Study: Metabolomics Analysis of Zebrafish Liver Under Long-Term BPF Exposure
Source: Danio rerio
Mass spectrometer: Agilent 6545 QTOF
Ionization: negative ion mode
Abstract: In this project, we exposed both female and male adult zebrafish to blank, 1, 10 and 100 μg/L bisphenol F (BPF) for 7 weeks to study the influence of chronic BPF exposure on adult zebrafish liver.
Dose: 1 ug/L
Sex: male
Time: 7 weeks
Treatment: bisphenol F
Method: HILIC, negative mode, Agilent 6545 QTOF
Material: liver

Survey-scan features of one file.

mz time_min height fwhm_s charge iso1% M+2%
210.9 2.37 3.6e2 38 - - -
336.9 2.39 1.2e3 41 - - -
311.2 2.42 8.4e2 6 - - -
966.0 2.47 3.0e2 14 - - -
311.2 2.49 8.4e2 6 - - -
256.2 2.50 3.5e2 10 - - -
143.1 2.52 5.4e2 45 - - -
313.9 2.59 3.6e2 12 - - -
284.3 2.60 3.0e2 30 - - -
147.0 2.62 1.2e3 9 - - -
273.1 2.62 9.6e2 10 - - -
339.9 2.62 4.8e2 8 - - -
81.0 2.65 3.2e2 8 - - -
157.1 2.67 4.9e2 19 - - -
101.1 2.67 4.6e2 63 - - -
236.0 2.69 1.9e3 16 - - -
357.1 2.72 4.3e2 14 - - -
93.0 2.74 3.4e2 22 - - -
150.0 2.77 2.9e2 9 - - -
89.0 2.79 7.1e2 10 - - -
115.1 2.80 6.1e2 26 - - -
117.0 2.82 9.9e2 16 - - -
134.0 2.82 4.6e2 10 - - -
221.0 2.84 1.6e3 14 - - -
143.1 2.84 4.9e2 17 - - -
395.0 2.85 3.7e2 13 - - -
149.0 2.85 3.6e2 7 - - -
97.0 2.89 5.4e2 36 - - -
256.2 2.92 3.3e2 20 - - -
91.0 2.94 2.1e3 11 - - -
89.0 2.94 1.2e3 9 - - -
89.0 3.02 9.3e2 7 - - -
115.1 3.02 6.8e2 79 - - -
157.1 3.02 4.7e2 26 - - -
171.1 3.02 2.9e2 6 - - -
143.1 3.05 5.5e2 14 - - -
297.2 3.05 5.2e2 81 - - -
173.0 3.07 2.9e2 8 - - -
284.3 3.08 3.5e2 8 - - -
196.0 3.12 3.6e2 12 - - -
239.1 3.12 2.5e2 14 - - -
210.0 3.15 4.6e2 16 - - -
111.0 3.15 3.9e2 7 - - -
143.1 3.17 4.0e2 7 - - -
499.2 3.17 2.7e2 10 - - -
87.0 3.18 5.2e2 66 - - -
123.9 3.20 3.2e2 20 - - -
335.9 3.20 2.9e2 22 - - -
237.1 3.22 8.3e2 99 - - -
210.9 3.22 3.3e2 62 - - -
311.2 3.23 8.4e2 35 - - -
143.1 3.23 4.7e2 5 - - -
89.0 3.25 3.7e3 9 - - -
966.0 3.25 2.6e2 9 - - -
77.0 3.27 1.0e3 154 - - -
157.1 3.27 4.9e2 8 - - -
97.0 3.28 6.0e2 19 - - -
293.2 3.30 6.2e2 50 - - -
485.1 3.30 3.8e2 72 - - -
392.1 3.32 3.4e2 8 - - -
93.0 3.33 2.8e2 19 - - -
218.1 3.37 7.8e2 21 - - -
166.1 3.38 3.1e3 168 - - -
173.0 3.42 3.1e2 11 - - -
143.1 3.45 5.0e2 13 - - -
256.2 3.45 2.7e2 9 - - -
97.0 3.47 5.7e2 19 - - -
81.0 3.48 3.2e2 14 - - -
311.2 3.50 7.3e2 8 - - -
87.0 3.50 4.4e2 46 - - -
335.9 3.50 3.2e2 27 - - -
499.2 3.50 2.7e2 15 - - -
177.0 3.52 4.9e2 19 - - -
157.1 3.53 4.6e2 17 - - -
194.9 3.55 1.9e3 207 - - -
143.1 3.55 4.6e2 4 - - -
143.1 3.58 4.9e2 8 - - -
411.1 3.58 2.9e2 40 - - -
336.9 3.60 1.1e3 78 - - -
105.9 3.63 2.9e2 19 - - -
311.2 3.65 7.0e2 40 - - -
293.2 3.65 5.2e2 17 - - -
157.1 3.65 4.2e2 19 - - -
152.0 3.67 4.7e3 23 - - -
101.0 3.67 3.9e2 20 - - -
195.9 3.67 3.6e2 59 - - -
256.2 3.70 2.8e2 21 - - -
97.0 3.71 5.0e2 9 - - -
123.9 3.73 3.0e2 19 - - -
97.0 3.76 5.6e2 13 - - -
157.1 3.80 4.6e2 21 - - -
414.9 3.85 3.0e2 37 - - -
474.8 3.86 3.2e2 12 - - -
147.0 3.86 2.3e2 7 - - -
164.1 3.88 4.5e2 10 - - -
272.9 3.90 5.3e2 138 - - -
411.1 3.90 3.5e2 17 - - -
229.1 3.95 3.2e2 22 - - -
97.0 3.98 4.6e2 25 - - -
293.2 4.01 5.0e2 25 - - -
169.1 4.05 1.0e3 74 - - -
178.1 4.05 6.1e2 11 - - -
116.1 4.05 3.3e2 4 - - -
130.1 4.15 1.3e3 11 - - -
135.0 4.15 5.6e2 11 - - -
304.1 4.15 4.3e2 7 - - -
140.1 4.15 2.7e2 14 - - -
267.1 4.16 8.2e2 11 - - -
173.0 4.18 3.1e2 26 - - -
115.1 4.23 4.1e2 24 - - -
157.1 4.25 3.3e2 11 - - -
195.9 4.33 2.5e2 15 - - -
293.1 4.34 5.1e2 9 - - -
560.9 4.36 3.9e2 183 - - -
256.1 4.43 4.5e2 47 - - -
343.1 4.48 9.5e2 11 - - -
141.0 4.48 3.8e2 27 - - -
91.0 4.49 2.2e3 19 - - -
127.0 4.53 4.1e2 19 - - -
125.0 4.54 1.1e4 23 - - -
128.0 4.54 7.0e3 7 - - -
302.0 4.54 2.0e3 7 - - -
299.0 4.54 1.0e3 21 - - -
196.1 4.54 5.1e2 4 - - -
138.0 4.58 1.3e3 6 - - -
146.0 4.58 1.0e3 6 - - -
203.0 4.58 9.6e2 6 - - -
151.0 4.58 3.7e2 8 - - -
162.1 4.59 9.6e2 7 - - -
189.0 4.59 8.3e2 6 - - -
179.1 4.59 5.8e2 6 - - -
150.0 4.59 5.2e2 9 - - -
293.0 4.59 4.2e2 27 - - -
336.0 4.61 4.2e2 4 - - -
148.0 4.61 3.4e2 4 - - -
89.0 4.63 2.4e2 11 - - -
325.2 4.64 3.8e2 16 - - -
87.0 4.64 3.4e2 6 - - -
195.9 4.64 2.7e2 15 - - -
91.0 4.66 3.5e3 94 - - -
97.0 4.66 4.4e2 27 - - -
115.1 4.69 4.1e2 11 - - -
80.9 4.71 2.1e3 7 - - -
252.9 4.71 9.9e2 7 - - -
254.9 4.71 9.7e2 7 - - -
78.9 4.73 1.7e3 7 - - -
171.0 4.73 1.3e3 20 - - -
137.0 4.73 6.2e2 7 - - -
115.1 4.76 4.0e2 6 - - -
101.1 4.78 3.2e2 15 - - -
173.0 4.79 3.1e2 7 - - -
154.9 4.81 1.2e3 18 - - -
105.9 4.81 3.5e2 5 - - -
175.0 4.83 4.8e2 52 - - -
229.1 4.84 3.9e2 64 - - -
211.0 4.84 3.8e2 5 - - -
171.1 4.91 2.1e3 7 - - -
116.1 4.93 4.5e2 7 - - -
123.9 4.94 5.7e2 17 - - -
208.9 4.96 6.4e3 11 1 11 -
210.9 4.96 2.6e3 12 - - -
97.0 4.96 1.7e3 9 - - -
286.9 4.96 9.9e2 13 - - -
288.9 4.96 4.9e2 9 - - -
125.9 4.96 4.7e2 11 - - -
346.9 4.96 4.3e2 7 - - -
99.0 4.97 5.4e2 8 - - -
132.0 4.97 3.8e2 9 - - -
114.1 4.99 7.2e2 8 - - -
131.0 4.99 4.2e2 5 - - -
348.9 5.01 3.7e2 9 - - -
101.1 5.01 2.7e2 10 - - -
157.1 5.02 4.2e2 89 - - -
87.0 5.02 3.5e2 40 - - -
138.0 5.07 1.0e3 9 - - -
140.1 5.07 4.2e2 80 - - -
135.0 5.09 8.2e2 10 - - -
293.2 5.17 5.1e2 69 - - -
169.1 5.17 4.9e2 37 - - -
325.2 5.17 3.5e2 29 - - -
310.1 5.17 3.3e2 6 - - -
343.1 5.17 3.1e2 22 - - -
96.0 5.19 8.1e2 162 - - -
310.9 5.19 7.6e2 32 - - -
311.2 5.19 4.2e2 40 - - -
187.1 5.22 3.3e2 6 - - -
233.9 5.22 2.7e2 10 - - -
157.1 5.26 4.0e2 107 - - -
184.1 5.29 5.3e2 86 - - -
195.9 5.32 3.3e2 19 - - -
354.0 5.36 3.7e2 7 - - -
180.1 5.37 6.2e2 7 - - -
81.0 5.39 3.9e2 40 - - -
135.0 5.44 7.6e3 8 - - -
232.9 5.44 1.6e3 66 1 15 -
335.0 5.44 4.3e2 5 - - -
309.0 5.46 6.8e2 9 - - -
239.0 5.46 4.0e2 5 - - -
560.9 5.46 3.8e2 96 - - -
95.0 5.47 1.5e4 182 - - -
